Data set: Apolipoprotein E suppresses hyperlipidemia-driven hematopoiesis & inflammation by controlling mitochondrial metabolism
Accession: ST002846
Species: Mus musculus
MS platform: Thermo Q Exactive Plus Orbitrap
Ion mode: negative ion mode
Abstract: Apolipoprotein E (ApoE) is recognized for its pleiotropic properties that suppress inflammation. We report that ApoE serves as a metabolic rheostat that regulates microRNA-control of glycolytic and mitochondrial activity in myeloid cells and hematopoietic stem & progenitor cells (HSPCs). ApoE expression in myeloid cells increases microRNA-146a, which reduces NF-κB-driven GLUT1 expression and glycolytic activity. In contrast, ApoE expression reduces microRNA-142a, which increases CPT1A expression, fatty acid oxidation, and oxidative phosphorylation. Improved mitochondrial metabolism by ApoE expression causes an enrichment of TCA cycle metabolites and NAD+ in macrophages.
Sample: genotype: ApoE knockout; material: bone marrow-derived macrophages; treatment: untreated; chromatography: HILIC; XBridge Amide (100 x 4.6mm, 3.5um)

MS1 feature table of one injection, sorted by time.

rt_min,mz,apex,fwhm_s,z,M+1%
3.46,281.174,5.8e5,10,-,-
3.46,313.736,5.8e5,10,-,-
3.46,317.732,3.1e5,8,-,-
3.46,184.992,3.0e5,10,-,-
3.46,338.741,2.3e5,7,-,-
3.46,351.709,2.2e5,7,-,-
3.46,147.947,2.0e5,25,-,-
3.46,221.122,2.0e5,10,-,-
3.46,367.235,2.0e5,7,-,-
3.46,228.799,1.9e5,10,-,-
3.46,417.156,1.9e5,15,-,-
3.46,242.013,1.7e5,7,-,-
3.46,267.139,1.6e5,10,-,-
3.46,305.189,1.6e5,13,-,-
3.46,341.234,1.6e5,20,-,-
3.46,405.232,1.2e5,7,-,-
3.46,367.190,1.1e5,8,-,-
3.46,453.133,1.1e5,13,-,-
3.46,357.265,1.1e5,22,-,-
3.46,325.239,1.0e5,22,-,-
3.46,127.040,9.2e4,23,-,-
3.46,286.912,9.1e4,12,-,-
3.46,181.018,9.0e4,12,-,-
3.46,68.996,8.9e4,10,-,-
3.46,143.021,8.1e4,25,-,-
3.46,117.056,7.6e4,15,-,-
3.48,211.171,9.9e5,10,1,13
3.48,371.060,8.0e5,8,1,22
3.48,249.149,7.0e5,7,-,-
3.48,443.644,6.5e5,7,-,-
3.48,247.810,5.9e5,8,-,-
3.48,336.743,2.9e5,7,-,-
3.48,249.808,2.8e5,7,-,-
3.48,233.155,2.7e5,12,-,-
3.48,365.201,1.7e5,12,-,-
3.48,126.909,1.3e5,7,-,-
3.48,158.010,1.2e5,12,-,-
3.48,167.002,9.7e4,8,-,-
3.48,293.212,9.1e4,18,-,-
3.48,281.212,8.1e4,12,-,-
3.48,319.156,7.9e4,12,-,-
3.48,277.202,7.3e4,10,-,-
3.51,69.009,1.1e6,271,-,-
3.51,405.672,1.0e6,8,-,-
3.51,407.671,1.0e6,8,-,-
3.51,249.032,5.2e5,8,-,-
3.51,304.771,4.2e5,8,-,-
3.51,306.769,3.9e5,8,-,-
3.51,196.011,2.8e5,8,-,-
3.51,309.192,2.3e5,7,-,-
3.51,251.060,2.2e5,20,-,-
3.51,295.228,2.0e5,17,-,-
3.51,188.036,1.7e5,7,-,-
3.51,259.813,1.5e5,23,-,-
3.51,232.979,9.0e4,17,-,-
3.54,315.735,7.0e5,12,-,-
3.54,285.244,7.0e5,12,1,27
3.54,571.167,4.6e5,7,-,-
3.54,287.106,4.5e5,7,-,-
3.54,267.121,3.2e5,7,-,-
3.54,309.208,2.8e5,10,-,-
3.54,283.095,2.6e5,7,-,-
3.54,391.180,2.4e5,7,-,-
3.54,193.091,2.3e5,8,-,-
3.54,273.150,2.2e5,7,-,-
3.54,327.218,2.1e5,33,-,-
3.54,158.046,2.0e5,12,-,-
3.54,237.044,2.0e5,15,-,-
3.54,283.132,1.9e5,7,-,-
3.54,427.157,1.8e5,7,-,-
3.54,149.945,1.2e5,23,-,-
3.54,118.041,1.0e5,13,-,-
3.57,253.124,7.8e5,8,-,-
3.57,212.835,2.1e5,17,-,-
3.57,281.105,1.9e5,13,-,-
3.57,297.116,1.8e5,10,-,-
3.57,213.023,1.6e5,8,-,-
3.57,209.049,1.6e5,13,-,-
3.57,130.051,7.7e4,23,-,-
3.57,195.087,6.4e4,13,-,-
3.59,224.166,4.7e5,8,-,-
3.59,329.234,3.3e5,25,-,-
3.59,219.139,2.7e5,8,-,-
3.59,267.197,2.1e5,20,-,-
3.59,477.177,1.9e5,17,-,-
3.59,343.250,1.4e5,42,-,-
3.59,353.233,1.2e5,16,-,-
3.59,230.067,1.1e5,7,-,-
3.59,367.215,1.1e5,15,-,-
3.59,369.205,1.0e5,7,-,-
3.59,94.981,1.0e5,35,-,-
3.59,335.223,8.9e4,10,-,-
3.62,114.936,9.0e5,30,-,-
3.62,297.171,6.3e5,10,1,21
3.62,127.897,5.7e5,20,-,-
3.62,116.935,4.3e5,23,-,-
3.62,852.620,4.0e5,7,1,53
3.62,868.614,3.4e5,8,1,63
3.62,315.161,3.1e5,15,-,-
3.62,313.202,3.1e5,28,-,-
